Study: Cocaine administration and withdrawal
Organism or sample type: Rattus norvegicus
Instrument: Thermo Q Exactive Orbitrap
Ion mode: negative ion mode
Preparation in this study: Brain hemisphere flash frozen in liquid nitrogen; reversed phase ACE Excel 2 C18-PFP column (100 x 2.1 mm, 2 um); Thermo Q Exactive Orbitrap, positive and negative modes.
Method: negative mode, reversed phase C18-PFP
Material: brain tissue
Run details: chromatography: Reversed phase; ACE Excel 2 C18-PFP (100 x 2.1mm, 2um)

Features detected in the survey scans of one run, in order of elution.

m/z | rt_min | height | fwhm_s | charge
380.1 | 0.54 | 6.0e3 | 2 | -
404.1 | 0.55 | 5.6e3 | 2 | -
205.1 | 0.56 | 2.5e4 | 2 | 1
190.9 | 0.56 | 1.4e4 | 2 | -
276.1 | 0.56 | 9.5e3 | 2 | 1
237.0 | 0.56 | 8.4e3 | 2 | -
169.1 | 0.56 | 6.2e3 | 4 | -
303.1 | 0.57 | 1.6e4 | 2 | 1
579.0 | 0.57 | 9.6e3 | 3 | -
153.0 | 0.59 | 1.3e4 | 2 | -
490.9 | 0.59 | 7.2e3 | 2 | -
440.6 | 0.59 | 3.9e4 | 3 | -
368.8 | 0.59 | 1.5e4 | 1 | -
261.1 | 0.59 | 1.3e4 | 3 | -
660.2 | 0.59 | 7.9e3 | 3 | -
601.2 | 0.59 | 5.6e3 | 2 | -
488.0 | 0.60 | 3.5e4 | 3 | -
472.0 | 0.60 | 3.3e4 | 2 | -
319.0 | 0.60 | 2.8e4 | 3 | -
519.0 | 0.60 | 2.8e4 | 4 | -
562.6 | 0.60 | 2.8e4 | 2 | 1
229.0 | 0.60 | 2.3e4 | 2 | -
294.9 | 0.60 | 2.3e4 | 2 | -
552.6 | 0.60 | 2.1e4 | 2 | -
327.0 | 0.60 | 1.9e4 | 2 | -
592.9 | 0.60 | 1.8e4 | 7 | -
560.0 | 0.60 | 1.7e4 | 2 | -
461.0 | 0.60 | 1.6e4 | 2 | -
199.1 | 0.60 | 1.6e4 | 2 | -
143.0 | 0.60 | 1.6e4 | 2 | -
417.0 | 0.60 | 1.5e4 | 2 | -
569.5 | 0.60 | 1.1e4 | 2 | -
392.7 | 0.60 | 1.0e4 | 1 | 1
514.6 | 0.60 | 7.8e3 | 2 | -
691.8 | 0.60 | 6.3e3 | 1 | -
188.1 | 0.60 | 3.2e4 | 2 | -
484.7 | 0.60 | 2.3e4 | 2 | 1
629.1 | 0.60 | 1.8e4 | 4 | -
626.6 | 0.60 | 8.4e3 | 1 | -
951.7 | 0.60 | 7.7e3 | 2 | -
632.9 | 0.60 | 7.4e3 | 2 | -
433.8 | 0.61 | 3.7e4 | 1 | -
504.9 | 0.61 | 3.7e4 | 2 | -
714.6 | 0.61 | 2.0e4 | 3 | -
574.8 | 0.61 | 2.0e4 | 2 | -
260.1 | 0.61 | 1.8e4 | 7 | -
189.3 | 0.61 | 1.5e4 | 2 | -
633.9 | 0.61 | 1.3e4 | 2 | 1
679.0 | 0.61 | 1.2e4 | 3 | -
868.6 | 0.61 | 9.3e3 | 2 | -
777.7 | 0.61 | 9.0e3 | 3 | 1
712.9 | 0.61 | 6.1e3 | 1 | -
594.9 | 0.61 | 6.1e3 | 2 | -
160.1 | 0.62 | 3.7e4 | 2 | -
377.9 | 0.62 | 3.4e4 | 2 | -
591.8 | 0.62 | 2.8e4 | 2 | -
190.1 | 0.62 | 2.3e4 | 2 | -
524.8 | 0.62 | 1.9e4 | 2 | -
613.7 | 0.62 | 1.9e4 | 2 | -
316.1 | 0.62 | 1.6e4 | 3 | -
281.1 | 0.62 | 1.6e4 | 2 | -
758.1 | 0.62 | 1.5e4 | 3 | -
254.1 | 0.62 | 1.5e4 | 2 | -
144.2 | 0.62 | 1.1e4 | 2 | -
550.0 | 0.62 | 7.5e3 | 2 | -
853.8 | 0.62 | 6.9e3 | 3 | -
656.7 | 0.62 | 3.2e4 | 1 | -
565.1 | 0.62 | 2.9e4 | 2 | -
658.8 | 0.62 | 1.8e4 | 2 | -
405.2 | 0.62 | 1.4e4 | 2 | -
562.0 | 0.62 | 1.4e4 | 4 | -
624.0 | 0.62 | 9.9e3 | 2 | -
225.1 | 0.62 | 9.1e3 | 2 | -
233.1 | 0.62 | 9.0e3 | 2 | -
774.3 | 0.62 | 7.3e3 | 2 | -
191.0 | 0.62 | 5.7e3 | 2 | -
364.9 | 0.63 | 3.7e4 | 2 | -
257.2 | 0.63 | 2.4e4 | 3 | -
159.0 | 0.63 | 2.3e4 | 2 | -
220.1 | 0.63 | 2.2e4 | 2 | -
154.1 | 0.63 | 2.0e4 | 2 | -
207.1 | 0.63 | 1.7e4 | 4 | -
504.1 | 0.63 | 8.6e3 | 2 | -
204.0 | 0.64 | 3.0e4 | 2 | -
309.2 | 0.64 | 2.7e4 | 2 | -
364.0 | 0.64 | 2.5e4 | 4 | -
253.1 | 0.64 | 1.8e4 | 5 | -
182.1 | 0.64 | 2.2e4 | 1 | -
513.8 | 0.64 | 2.1e4 | 5 | -
683.0 | 0.64 | 2.0e4 | 3 | -
673.8 | 0.64 | 1.9e4 | 3 | -
228.3 | 0.64 | 1.7e4 | 1 | -
884.1 | 0.64 | 1.4e4 | 1 | -
302.7 | 0.65 | 3.9e4 | 2 | -
320.0 | 0.65 | 3.9e4 | 3 | -
183.0 | 0.65 | 3.8e4 | 4 | -
428.9 | 0.65 | 3.0e4 | 3 | -
350.9 | 0.65 | 2.9e4 | 3 | -
644.0 | 0.65 | 2.9e4 | 3 | 1
456.0 | 0.65 | 2.8e4 | 4 | -
370.9 | 0.65 | 2.8e4 | 2 | -
727.3 | 0.65 | 2.6e4 | 2 | -
536.1 | 0.65 | 2.6e4 | 4 | -
435.1 | 0.65 | 2.6e4 | 2 | -
797.4 | 0.65 | 2.4e4 | 3 | -
378.9 | 0.65 | 2.4e4 | 5 | -
976.3 | 0.65 | 2.3e4 | 4 | -
407.8 | 0.65 | 2.2e4 | 5 | -
463.8 | 0.65 | 2.2e4 | 4 | -
763.1 | 0.65 | 2.2e4 | 2 | -
563.9 | 0.65 | 2.1e4 | 4 | -
995.1 | 0.65 | 2.1e4 | 4 | -
419.9 | 0.65 | 2.1e4 | 3 | -
507.0 | 0.65 | 2.1e4 | 5 | -
230.0 | 0.65 | 2.1e4 | 4 | -
927.7 | 0.65 | 2.0e4 | 5 | -
377.0 | 0.65 | 1.9e4 | 3 | -
631.9 | 0.65 | 1.9e4 | 3 | -
205.0 | 0.65 | 1.9e4 | 5 | -
492.9 | 0.65 | 1.7e4 | 4 | -
356.1 | 0.65 | 1.7e4 | 4 | -
697.7 | 0.65 | 1.7e4 | 4 | -
610.9 | 0.65 | 1.7e4 | 3 | -
769.9 | 0.65 | 1.6e4 | 3 | -
479.0 | 0.65 | 1.6e4 | 4 | -
863.7 | 0.65 | 1.5e4 | 4 | -
492.2 | 0.65 | 1.5e4 | 2 | -
480.0 | 0.65 | 1.4e4 | 4 | -
932.8 | 0.65 | 1.2e4 | 4 | -
189.0 | 0.66 | 3.7e4 | 2 | -
429.9 | 0.66 | 3.6e4 | 5 | -
735.5 | 0.66 | 3.5e4 | 3 | 1
864.5 | 0.66 | 3.3e4 | 2 | 1
675.6 | 0.66 | 3.2e4 | 3 | -
810.4 | 0.66 | 3.2e4 | 4 | -
841.7 | 0.66 | 3.2e4 | 2 | 1
294.9 | 0.66 | 3.1e4 | 2 | -
663.7 | 0.66 | 3.1e4 | 4 | 1
899.6 | 0.66 | 2.9e4 | 2 | -
451.0 | 0.66 | 2.9e4 | 5 | -
614.9 | 0.66 | 2.7e4 | 4 | -
654.3 | 0.66 | 2.7e4 | 2 | -
878.0 | 0.66 | 2.7e4 | 2 | -
519.5 | 0.66 | 2.7e4 | 4 | -
668.0 | 0.66 | 2.6e4 | 2 | 1
828.5 | 0.66 | 2.6e4 | 2 | -
272.9 | 0.66 | 2.6e4 | 2 | -
420.8 | 0.66 | 2.6e4 | 4 | -
880.1 | 0.66 | 2.6e4 | 2 | -
595.8 | 0.66 | 2.6e4 | 3 | -
451.9 | 0.66 | 2.6e4 | 4 | -
935.7 | 0.66 | 2.5e4 | 2 | -
445.7 | 0.66 | 2.5e4 | 4 | -
172.1 | 0.66 | 2.4e4 | 4 | -
467.0 | 0.66 | 2.4e4 | 4 | -
680.0 | 0.66 | 2.4e4 | 3 | -
972.7 | 0.66 | 2.4e4 | 2 | 1
651.9 | 0.66 | 2.4e4 | 4 | -
709.8 | 0.66 | 2.4e4 | 4 | 1
772.6 | 0.66 | 2.3e4 | 3 | -
866.4 | 0.66 | 2.3e4 | 3 | -
609.0 | 0.66 | 2.3e4 | 4 | -
482.6 | 0.66 | 2.3e4 | 3 | -
547.2 | 0.66 | 2.2e4 | 2 | -
619.8 | 0.66 | 2.2e4 | 4 | -
417.0 | 0.66 | 2.2e4 | 3 | -
425.1 | 0.66 | 2.2e4 | 4 | -
585.8 | 0.66 | 2.2e4 | 3 | -
380.0 | 0.66 | 2.2e4 | 2 | -
957.9 | 0.66 | 2.2e4 | 3 | -
620.9 | 0.66 | 2.1e4 | 4 | -
557.7 | 0.66 | 2.1e4 | 4 | -
716.9 | 0.66 | 2.1e4 | 2 | 1
582.3 | 0.66 | 2.1e4 | 4 | -
698.4 | 0.66 | 2.1e4 | 4 | -
497.9 | 0.66 | 2.1e4 | 2 | -
551.0 | 0.66 | 2.1e4 | 4 | -
597.0 | 0.66 | 2.0e4 | 4 | -
570.2 | 0.66 | 2.0e4 | 4 | -
231.1 | 0.66 | 2.0e4 | 4 | -
456.7 | 0.66 | 2.0e4 | 4 | -
484.9 | 0.66 | 2.0e4 | 4 | -
642.7 | 0.66 | 2.0e4 | 3 | -
614.0 | 0.66 | 2.0e4 | 4 | -
529.8 | 0.66 | 1.9e4 | 3 | -
788.7 | 0.66 | 1.9e4 | 4 | -
853.5 | 0.66 | 1.9e4 | 2 | -
993.5 | 0.66 | 1.9e4 | 4 | -
766.8 | 0.66 | 1.9e4 | 3 | -
941.5 | 0.66 | 1.9e4 | 2 | -
955.2 | 0.66 | 1.8e4 | 4 | -
409.0 | 0.66 | 1.8e4 | 4 | -
857.8 | 0.66 | 1.8e4 | 3 | -
590.0 | 0.66 | 1.8e4 | 2 | -
462.9 | 0.66 | 1.8e4 | 2 | -
428.0 | 0.66 | 1.8e4 | 5 | -
808.4 | 0.66 | 1.8e4 | 3 | -
522.0 | 0.66 | 1.7e4 | 4 | -
789.7 | 0.66 | 1.7e4 | 3 | -
785.3 | 0.66 | 1.7e4 | 3 | -
886.9 | 0.66 | 1.6e4 | 3 | -
685.8 | 0.66 | 1.6e4 | 4 | -
696.0 | 0.66 | 1.6e4 | 2 | -
627.7 | 0.66 | 1.6e4 | 4 | -
621.9 | 0.66 | 1.5e4 | 4 | -
719.9 | 0.66 | 1.5e4 | 3 | -
593.9 | 0.66 | 1.4e4 | 3 | -
820.0 | 0.66 | 1.4e4 | 4 | -
982.8 | 0.66 | 1.4e4 | 4 | -
754.8 | 0.66 | 1.4e4 | 3 | -
739.0 | 0.66 | 1.3e4 | 4 | -
856.7 | 0.66 | 1.1e4 | 4 | -
382.9 | 0.66 | 3.8e4 | 3 | -
388.9 | 0.66 | 3.6e4 | 3 | -
872.9 | 0.66 | 3.6e4 | 2 | -
504.8 | 0.66 | 3.5e4 | 3 | -
489.0 | 0.66 | 3.4e4 | 2 | -
447.2 | 0.66 | 3.4e4 | 3 | -
858.9 | 0.66 | 3.3e4 | 3 | -
971.2 | 0.66 | 3.2e4 | 3 | -
439.0 | 0.66 | 3.1e4 | 3 | -
505.9 | 0.66 | 2.7e4 | 3 | -
983.9 | 0.66 | 2.7e4 | 3 | -
323.9 | 0.66 | 2.6e4 | 2 | -
734.8 | 0.66 | 2.6e4 | 3 | -
312.0 | 0.66 | 2.6e4 | 3 | -
543.1 | 0.66 | 2.5e4 | 3 | -
880.9 | 0.66 | 2.5e4 | 3 | -
288.1 | 0.66 | 2.5e4 | 4 | -
745.0 | 0.66 | 2.5e4 | 4 | -
511.0 | 0.66 | 2.4e4 | 4 | -
952.6 | 0.66 | 2.4e4 | 2 | -
347.9 | 0.66 | 2.4e4 | 4 | -
725.8 | 0.66 | 2.4e4 | 3 | -
626.8 | 0.66 | 2.3e4 | 3 | -
566.8 | 0.66 | 2.3e4 | 4 | -
869.7 | 0.66 | 2.2e4 | 4 | 1
649.0 | 0.66 | 2.2e4 | 4 | -
598.9 | 0.66 | 2.2e4 | 4 | -
748.2 | 0.66 | 2.2e4 | 4 | -
947.6 | 0.66 | 2.1e4 | 2 | -
584.8 | 0.66 | 2.1e4 | 4 | -
212.2 | 0.66 | 2.1e4 | 2 | -
896.9 | 0.66 | 2.1e4 | 4 | -
783.0 | 0.66 | 2.1e4 | 4 | -
804.9 | 0.66 | 2.1e4 | 3 | -
928.9 | 0.66 | 2.1e4 | 2 | -
211.1 | 0.66 | 2.1e4 | 4 | -
448.8 | 0.66 | 2.0e4 | 4 | -
520.0 | 0.66 | 2.0e4 | 3 | -
904.3 | 0.66 | 2.0e4 | 4 | -
598.0 | 0.66 | 2.0e4 | 2 | -
496.9 | 0.66 | 2.0e4 | 4 | -
296.0 | 0.66 | 2.0e4 | 3 | -
527.1 | 0.66 | 2.0e4 | 3 | -
383.9 | 0.66 | 2.0e4 | 5 | -
541.0 | 0.66 | 1.9e4 | 4 | -
851.4 | 0.66 | 1.9e4 | 3 | -
845.6 | 0.66 | 1.9e4 | 2 | -
969.1 | 0.66 | 1.9e4 | 3 | -
636.7 | 0.66 | 1.9e4 | 4 | -
274.1 | 0.66 | 1.9e4 | 4 | -
198.2 | 0.66 | 1.9e4 | 3 | -
711.9 | 0.66 | 1.9e4 | 4 | -
847.8 | 0.66 | 1.8e4 | 3 | -
485.8 | 0.66 | 1.8e4 | 2 | -
618.8 | 0.66 | 1.8e4 | 4 | -
560.9 | 0.66 | 1.8e4 | 4 | -
742.2 | 0.66 | 1.7e4 | 3 | -
465.9 | 0.66 | 1.7e4 | 3 | -
417.9 | 0.66 | 1.7e4 | 4 | -
586.9 | 0.66 | 1.7e4 | 4 | -
545.8 | 0.66 | 1.7e4 | 4 | -
545.2 | 0.66 | 1.7e4 | 4 | -
575.0 | 0.66 | 1.7e4 | 5 | -
199.1 | 0.66 | 1.7e4 | 4 | -
524.0 | 0.66 | 1.6e4 | 5 | -
697.2 | 0.66 | 1.5e4 | 3 | -
758.8 | 0.66 | 1.5e4 | 4 | -
530.8 | 0.66 | 1.5e4 | 4 | -
836.8 | 0.66 | 1.4e4 | 3 | -
684.7 | 0.66 | 1.4e4 | 5 | -
786.7 | 0.66 | 1.3e4 | 3 | -
478.0 | 0.66 | 1.3e4 | 5 | -
556.0 | 0.66 | 1.2e4 | 2 | -
729.9 | 0.66 | 1.2e4 | 3 | -
278.2 | 0.66 | 1.1e4 | 3 | -
437.0 | 0.67 | 3.9e4 | 3 | -
905.4 | 0.67 | 3.4e4 | 2 | -
252.1 | 0.67 | 3.4e4 | 4 | -
732.7 | 0.67 | 3.1e4 | 3 | -
431.9 | 0.67 | 3.0e4 | 4 | -
961.7 | 0.67 | 3.0e4 | 2 | 1
897.8 | 0.67 | 2.9e4 | 2 | -
814.9 | 0.67 | 2.8e4 | 4 | -
764.9 | 0.67 | 2.8e4 | 2 | -
743.1 | 0.67 | 2.7e4 | 2 | -
489.9 | 0.67 | 2.6e4 | 2 | -
528.1 | 0.67 | 2.5e4 | 4 | -
415.0 | 0.67 | 2.4e4 | 5 | -
809.1 | 0.67 | 2.4e4 | 2 | -
464.9 | 0.67 | 2.3e4 | 3 | -
411.9 | 0.67 | 2.3e4 | 4 | -
901.9 | 0.67 | 2.2e4 | 4 | 1
458.8 | 0.67 | 2.2e4 | 3 | -
891.7 | 0.67 | 2.2e4 | 4 | -
934.6 | 0.67 | 2.2e4 | 2 | -
317.0 | 0.67 | 2.1e4 | 4 | -
470.9 | 0.67 | 2.0e4 | 2 | -
487.9 | 0.67 | 2.0e4 | 4 | -
202.1 | 0.67 | 2.0e4 | 5 | -
440.0 | 0.67 | 1.9e4 | 4 | -
461.8 | 0.67 | 1.8e4 | 4 | -
635.4 | 0.67 | 1.8e4 | 3 | -
557.0 | 0.67 | 1.7e4 | 4 | -
390.0 | 0.67 | 1.7e4 | 4 | -
641.7 | 0.67 | 1.7e4 | 4 | -
692.0 | 0.67 | 1.7e4 | 3 | -
581.2 | 0.67 | 1.6e4 | 4 | -
761.9 | 0.67 | 1.6e4 | 2 | -
817.8 | 0.67 | 1.6e4 | 3 | -
946.7 | 0.67 | 1.6e4 | 3 | -
848.7 | 0.67 | 1.6e4 | 3 | -
498.9 | 0.67 | 1.5e4 | 2 | -
625.9 | 0.67 | 1.5e4 | 2 | -
656.0 | 0.67 | 1.5e4 | 6 | -
534.0 | 0.67 | 1.5e4 | 6 | -
622.9 | 0.67 | 1.4e4 | 3 | -
640.6 | 0.67 | 1.2e4 | 3 | -
686.7 | 0.67 | 1.2e4 | 4 | -
393.1 | 0.68 | 3.5e4 | 4 | -
349.0 | 0.68 | 3.1e4 | 3 | -
550.0 | 0.68 | 2.5e4 | 3 | -
343.0 | 0.68 | 2.5e4 | 3 | -
475.2 | 0.68 | 2.4e4 | 3 | -
422.9 | 0.68 | 2.4e4 | 1 | -
522.9 | 0.68 | 2.4e4 | 4 | -
803.2 | 0.68 | 2.4e4 | 3 | -
467.8 | 0.68 | 2.3e4 | 4 | -
604.0 | 0.68 | 2.1e4 | 2 | -
699.8 | 0.68 | 1.8e4 | 4 | -
679.2 | 0.68 | 1.8e4 | 3 | -
659.9 | 0.68 | 1.7e4 | 5 | -
171.1 | 0.68 | 1.6e4 | 2 | -
966.6 | 0.68 | 1.6e4 | 4 | -
501.0 | 0.68 | 1.5e4 | 4 | -
575.9 | 0.68 | 1.5e4 | 4 | -
453.1 | 0.68 | 1.4e4 | 5 | -
455.7 | 0.68 | 1.2e4 | 3 | -
285.0 | 0.68 | 3.8e4 | 2 | -
130.1 | 0.68 | 3.8e4 | 2 | -
410.0 | 0.68 | 3.5e4 | 2 | -
363.0 | 0.68 | 3.3e4 | 5 | -
382.0 | 0.68 | 3.3e4 | 2 | -
583.7 | 0.68 | 3.2e4 | 4 | -
157.1 | 0.68 | 3.0e4 | 4 | -
328.2 | 0.68 | 2.7e4 | 4 | -
406.1 | 0.68 | 2.7e4 | 3 | -
217.0 | 0.68 | 2.6e4 | 5 | -
153.1 | 0.68 | 2.6e4 | 3 | -
628.9 | 0.68 | 2.4e4 | 3 | -
649.9 | 0.68 | 2.2e4 | 4 | -
370.0 | 0.68 | 2.2e4 | 2 | -
116.1 | 0.68 | 2.1e4 | 4 | -
106.1 | 0.68 | 2.1e4 | 1 | -
424.0 | 0.68 | 2.1e4 | 1 | -
450.0 | 0.68 | 2.0e4 | 4 | -
102.0 | 0.68 | 2.0e4 | 2 | -
203.0 | 0.68 | 1.9e4 | 4 | -
339.1 | 0.68 | 1.8e4 | 3 | -
460.0 | 0.68 | 1.8e4 | 2 | -
612.0 | 0.68 | 1.4e4 | 5 | -
563.0 | 0.68 | 1.4e4 | 1 | -
151.1 | 0.69 | 3.6e4 | 2 | -
331.1 | 0.69 | 3.6e4 | 3 | -
218.9 | 0.69 | 3.1e4 | 1 | -
340.0 | 0.69 | 3.1e4 | 2 | -
226.1 | 0.69 | 2.8e4 | 4 | -
601.9 | 0.69 | 1.9e4 | 3 | -
303.1 | 0.69 | 1.7e4 | 2 | -
159.1 | 0.69 | 1.6e4 | 2 | -
407.1 | 0.69 | 1.5e4 | 2 | -
121.1 | 0.70 | 2.1e4 | 2 | -
195.1 | 0.70 | 1.9e4 | 2 | -
568.9 | 0.70 | 1.8e4 | 2 | -
264.1 | 0.70 | 1.8e4 | 2 | -
258.1 | 0.70 | 1.7e4 | 2 | -
559.2 | 0.70 | 1.6e4 | 2 | -
511.9 | 0.70 | 1.3e4 | 5 | -
517.2 | 0.70 | 1.3e4 | 4 | -
249.2 | 0.70 | 9.6e3 | 2 | -
385.1 | 0.70 | 3.8e4 | 2 | -
369.1 | 0.70 | 3.7e4 | 5 | -
521.0 | 0.70 | 3.4e4 | 2 | -
103.1 | 0.70 | 2.9e4 | 4 | -
109.0 | 0.70 | 2.6e4 | 1 | -
302.1 | 0.70 | 2.2e4 | 8 | -
257.1 | 0.70 | 2.0e4 | 2 | -
386.2 | 0.70 | 2.0e4 | 2 | -
194.1 | 0.70 | 1.5e4 | 2 | -
